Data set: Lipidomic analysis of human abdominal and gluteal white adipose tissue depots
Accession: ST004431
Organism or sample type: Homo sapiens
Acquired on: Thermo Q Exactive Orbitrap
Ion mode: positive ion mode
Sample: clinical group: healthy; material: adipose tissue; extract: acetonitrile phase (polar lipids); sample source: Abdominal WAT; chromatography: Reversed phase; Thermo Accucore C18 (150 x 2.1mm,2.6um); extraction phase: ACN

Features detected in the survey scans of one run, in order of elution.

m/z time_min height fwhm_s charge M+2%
834.524 10.79 1.1e6 13 1 24
722.530 10.79 8.7e5 13 - -
663.396 10.79 7.8e5 11 1 -
721.508 10.79 6.6e5 13 - -
610.185 10.83 5.7e6 16 1 37
834.601 10.83 4.6e6 16 1 -
770.605 10.88 1.4e7 19 1 10
748.525 10.97 8.2e5 13 - -
744.591 11.01 2.9e7 16 1 11
726.544 11.01 5.4e6 13 - -
700.529 11.06 2.7e7 11 1 11
722.510 11.06 4.3e6 11 - -
744.496 11.06 1.6e6 11 1 -
756.591 11.10 2.7e6 16 1 -
798.541 11.14 3.4e6 16 1 16
760.530 11.14 2.1e6 16 1 17
738.544 11.14 1.6e6 16 1 -
867.545 11.14 1.6e6 16 1 10
795.573 11.14 1.5e6 13 2 -
792.554 11.14 1.4e6 11 1 -
730.575 11.14 7.3e5 16 1 -
760.586 11.19 3.7e8 16 1 12
782.567 11.19 5.8e7 16 1 -
850.554 11.19 6.8e6 16 1 14
783.069 11.19 4.2e6 13 1 -
771.575 11.19 1.3e6 11 2 -
796.620 11.19 1.3e6 19 1 -
918.542 11.19 9.2e5 19 1 14
840.525 11.19 8.9e5 16 1 45
810.601 11.23 5.5e7 13 1 18
734.571 11.23 5.3e7 16 1 11
832.583 11.23 7.4e6 13 1 -
756.553 11.23 6.4e6 16 1 -
836.616 11.23 2.2e6 19 1 -
807.575 11.23 1.2e6 13 2 -
770.061 11.23 9.0e5 11 - -
824.537 11.23 8.4e5 11 1 -
900.571 11.23 8.1e5 16 1 -
772.523 11.23 7.1e5 16 - -
537.396 11.28 1.0e7 13 1 4
532.440 11.28 6.0e6 16 1 -
750.545 11.28 2.4e6 13 1 -
515.413 11.28 2.1e6 16 - -
560.472 11.28 1.6e6 16 1 -
553.370 11.28 1.4e6 13 1 -
748.526 11.32 8.7e5 13 1 -
731.607 11.37 1.5e7 19 1 11
727.548 11.37 2.6e6 13 - -
538.520 11.37 1.9e6 13 1 -
560.502 11.37 1.8e6 13 1 -
753.589 11.37 1.7e6 16 1 10
520.509 11.37 7.3e5 13 1 -
744.555 11.41 3.6e6 13 1 -
757.623 11.46 4.5e6 14 1 12
714.545 11.46 1.2e6 13 1 -
779.606 11.46 7.3e5 14 1 -
786.602 11.50 2.0e8 16 1 13
808.583 11.50 3.3e7 13 1 -
718.539 11.50 7.4e6 14 1 11
876.570 11.50 3.7e6 13 1 14
809.084 11.50 1.7e6 11 1 -
824.558 11.50 1.7e6 13 1 22
738.544 11.50 1.6e6 14 1 -
740.522 11.50 1.2e6 14 1 -
893.562 11.50 8.4e5 13 1 -
797.590 11.50 6.5e5 13 2 -
768.555 11.55 1.5e7 13 1 16
790.535 11.55 2.3e6 11 1 -
812.518 11.55 8.1e5 11 1 -
786.662 11.55 6.6e5 19 1 -
748.586 11.59 2.4e6 19 1 13
752.560 11.73 2.1e6 16 1 13
776.560 11.77 2.0e6 13 1 -
714.545 11.77 9.4e5 13 1 -
848.273 11.77 6.8e5 13 - -
744.556 11.81 9.1e6 13 1 -
766.536 11.81 1.5e6 13 1 -
812.617 11.86 1.2e7 19 1 14
834.598 11.86 1.2e6 16 1 -
744.591 11.90 4.0e7 19 1 -
537.536 11.90 1.0e7 13 1 8
684.204 11.90 9.6e6 13 1 47
559.518 11.90 5.4e6 13 1 7
794.606 11.90 4.8e6 19 1 -
766.573 11.90 4.2e6 19 1 -
582.594 11.90 1.8e6 13 1 7
774.601 11.95 4.2e6 19 1 14
718.576 12.03 7.3e6 21 1 -
772.620 12.08 4.2e6 27 1 -
729.564 12.12 1.6e6 13 - -
770.571 12.12 1.3e6 13 1 -
745.623 12.17 8.9e5 16 - -
740.558 12.17 7.5e5 24 1 -
752.560 12.21 2.4e7 14 1 13
702.544 12.21 1.6e7 14 1 11
746.606 12.21 1.4e7 19 1 11
770.606 12.21 1.2e7 19 1 -
774.542 12.21 4.2e6 14 1 12
724.526 12.21 2.7e6 14 1 10
796.621 12.21 2.3e6 30 1 15
679.432 12.21 2.1e6 11 1 -
792.588 12.21 2.0e6 14 1 -
796.523 12.21 1.6e6 14 1 13
778.575 12.21 1.5e6 14 1 22
589.481 12.21 1.1e6 11 1 -
769.592 12.21 1.1e6 16 - -
838.633 12.21 1.0e6 14 1 16
724.490 12.21 6.6e5 11 - -
717.388 12.21 6.5e5 11 1 -
758.607 12.26 8.9e5 43 1 -
800.616 12.26 7.9e5 19 1 18
563.465 12.26 7.0e5 11 - -
720.591 12.35 2.3e6 24 1 11
636.558 12.35 8.9e5 13 1 -
641.513 12.35 7.6e5 13 1 -
814.633 12.44 1.2e6 54 - -
624.237 12.48 8.2e6 13 1 39
615.497 12.48 1.2e6 13 1 -
610.542 12.48 1.1e6 13 1 -
728.560 12.53 1.3e7 13 1 12
750.542 12.53 2.5e6 13 1 -
772.523 12.53 1.1e6 11 1 -
600.521 12.53 6.5e5 35 1 -
811.669 12.57 5.1e6 21 1 14
968.711 12.66 7.0e5 16 1 22
788.617 12.71 6.7e7 19 1 13
810.599 12.71 6.6e6 19 1 -
942.696 12.71 2.7e6 13 1 19
878.587 12.71 7.6e5 19 1 18
429.241 12.79 6.5e5 932 1 -
762.602 12.84 4.6e6 21 1 12
754.576 12.84 2.4e6 13 1 13
759.639 12.93 1.3e7 19 1 12
781.621 12.93 1.5e6 16 1 10
785.655 12.97 1.1e7 22 1 14
746.572 12.97 7.3e6 13 1 13
768.553 12.97 1.4e6 13 1 -
807.636 12.97 1.3e6 19 1 15
918.697 13.02 1.6e6 11 1 18
758.224 13.15 6.9e6 14 1 58
548.505 13.15 4.8e6 14 1 8
569.435 13.15 3.0e6 16 1 10
780.592 13.15 9.6e5 14 1 -
553.461 13.15 8.9e5 14 1 -
576.537 13.15 8.3e5 16 1 -
986.723 13.38 7.9e5 14 1 -
772.623 13.47 2.8e6 25 1 -
565.568 13.52 1.2e7 14 1 8
587.550 13.52 8.0e6 14 1 9
610.626 13.52 1.8e6 14 1 -
638.573 13.56 7.3e5 14 1 13
643.529 13.56 6.6e5 14 1 -
617.513 13.65 1.1e6 11 1 -
612.558 13.65 9.8e5 16 1 8
730.576 13.70 5.5e6 16 1 12
773.656 13.70 3.0e6 19 1 9
752.558 13.70 1.2e6 16 1 -
698.257 13.74 9.7e6 13 1 53
799.671 13.74 2.8e6 24 1 13
813.686 13.92 1.2e7 19 1 14
835.668 13.92 1.3e6 19 1 15
970.729 14.06 1.2e6 13 1 24
832.242 14.28 2.6e6 13 1 65
787.670 14.37 3.4e7 19 1 13
647.460 14.37 2.0e7 13 1 11
809.652 14.37 4.1e6 16 1 13
946.727 14.37 8.8e5 11 1 20
772.276 14.91 6.2e6 13 1 58
593.599 15.09 3.1e6 16 1 9
615.581 15.09 2.2e6 16 1 8
801.686 15.13 5.8e6 22 1 15
906.261 15.27 8.9e5 14 1 73
815.702 15.81 9.4e6 24 1 15
837.684 15.81 1.0e6 24 1 14
846.294 15.94 4.0e6 13 1 67
920.313 16.89 2.6e6 11 1 74
721.579 17.20 1.0e6 16 1 11
699.597 17.20 9.5e5 16 1 -
994.332 17.68 1.8e6 13 1 87
1068.351 18.44 9.3e5 13 1 100
818.725 18.61 7.5e5 19 1 -
823.680 18.61 6.5e5 21 1 16
792.709 18.75 7.0e5 35 1 -
820.740 19.63 1.9e6 29 1 -
825.696 19.63 1.5e6 32 1 16
846.756 19.72 3.1e6 16 1 23
851.711 19.72 2.2e6 19 1 17
898.788 19.72 2.1e6 16 1 21
794.725 19.72 1.9e6 16 1 -
903.743 19.72 1.4e6 19 1 22
799.680 19.72 1.4e6 16 1 18
705.584 19.72 1.3e6 16 1 12
700.629 19.72 7.7e5 16 1 -
872.772 19.86 2.3e6 32 1 22
877.727 19.86 1.7e6 21 1 19
768.709 19.90 7.6e5 16 1 -
900.803 20.65 5.9e6 13 1 22
905.758 20.65 4.1e6 13 1 21
921.732 20.65 7.4e5 13 1 27
848.771 20.70 6.6e6 16 1 21
853.727 20.70 4.9e6 16 1 18
869.700 20.70 7.9e5 13 1 23
874.787 20.83 1.1e7 16 1 21
879.742 20.83 7.0e6 16 1 20
895.716 20.83 1.2e6 16 1 24
822.756 20.88 4.8e6 16 1 18
827.711 20.88 3.4e6 16 1 17
735.540 20.92 8.8e5 16 1 14
796.740 21.06 1.4e6 13 1 16
801.696 21.06 1.0e6 16 1 13
902.819 21.59 6.3e6 16 1 22
907.774 21.59 4.7e6 16 1 21
923.747 21.59 7.2e5 16 1 24
876.803 21.77 1.5e7 13 1 19
881.758 21.77 9.9e6 13 1 19
897.731 21.77 1.5e6 13 1 25
850.787 21.94 6.3e6 16 1 19
855.742 21.94 4.5e6 13 1 18
824.771 22.21 1.4e6 16 1 15
829.727 22.21 9.7e5 16 1 19
904.834 22.79 1.6e6 16 1 24
909.790 22.79 1.4e6 16 1 22
878.818 23.01 1.4e6 16 1 18
883.774 23.01 1.1e6 16 1 20
548.505 27.12 7.0e5 472 1 8
327.009 27.65 1.3e6 784 - -
418.244 27.74 1.1e6 1016 - -
279.160 27.83 1.3e6 840 - -
446.276 27.83 1.2e6 1264 - -
395.364 27.92 7.3e5 1148 - -
391.285 28.01 6.3e6 816 1 -
313.144 28.01 1.1e6 864 - -
327.079 28.36 1.2e6 853 - -
369.126 28.36 7.0e5 853 - -
329.006 28.85 1.2e6 784 - -
251.186 29.16 7.9e5 1711 - -
441.299 31.50 6.6e5 880 - -
413.267 32.21 7.4e6 1148 - -
420.886 32.25 1.7e6 298 - -
393.299 32.25 8.4e5 1224 - -
352.898 32.30 1.2e6 603 - -
414.270 32.39 2.0e6 1054 - -
301.142 32.56 1.9e6 1019 1 -
335.126 32.56 1.6e6 922 - -
488.874 32.56 1.4e6 268 1 29
304.300 32.56 1.4e6 539 1 -
556.861 32.56 1.2e6 234 - -
624.849 32.56 1.0e6 213 1 35
692.836 32.56 9.4e5 183 1 30
447.905 32.56 8.0e5 165 - -
760.824 32.56 7.5e5 133 1 35
736.858 32.61 1.4e6 8 - -
804.846 32.61 1.4e6 11 - -
256.962 32.61 9.4e5 16 - -
270.978 32.61 8.0e5 104 - -
668.871 32.61 7.6e5 11 - -
515.893 32.61 7.1e5 85 - -
430.915 32.65 2.1e7 13 1 3
498.902 32.65 1.5e7 13 1 3
362.927 32.65 1.5e7 13 1 2
566.890 32.65 1.1e7 13 1 3
634.877 32.65 9.6e6 13 1 3
702.865 32.65 8.1e6 13 1 4
770.852 32.65 6.7e6 13 1 4
838.839 32.65 5.5e6 13 1 5
906.827 32.65 3.8e6 11 1 -
974.815 32.65 2.9e6 11 1 -
294.939 32.65 2.7e6 13 - -
1042.802 32.65 2.1e6 11 1 -
1110.790 32.65 1.5e6 11 - -
446.889 32.65 1.3e6 11 - -
872.833 32.65 1.1e6 11 - -
1178.778 32.65 9.4e5 11 - -
378.901 32.65 9.1e5 11 - -
514.876 32.65 8.4e5 11 - -
940.821 32.65 8.2e5 11 - -
300.896 32.70 1.6e6 11 - -
368.883 32.70 1.3e6 16 - -
436.871 32.70 1.3e6 16 - -
504.859 32.70 1.1e6 16 - -
572.847 32.70 8.6e5 16 - -
640.834 32.70 7.0e5 16 - -
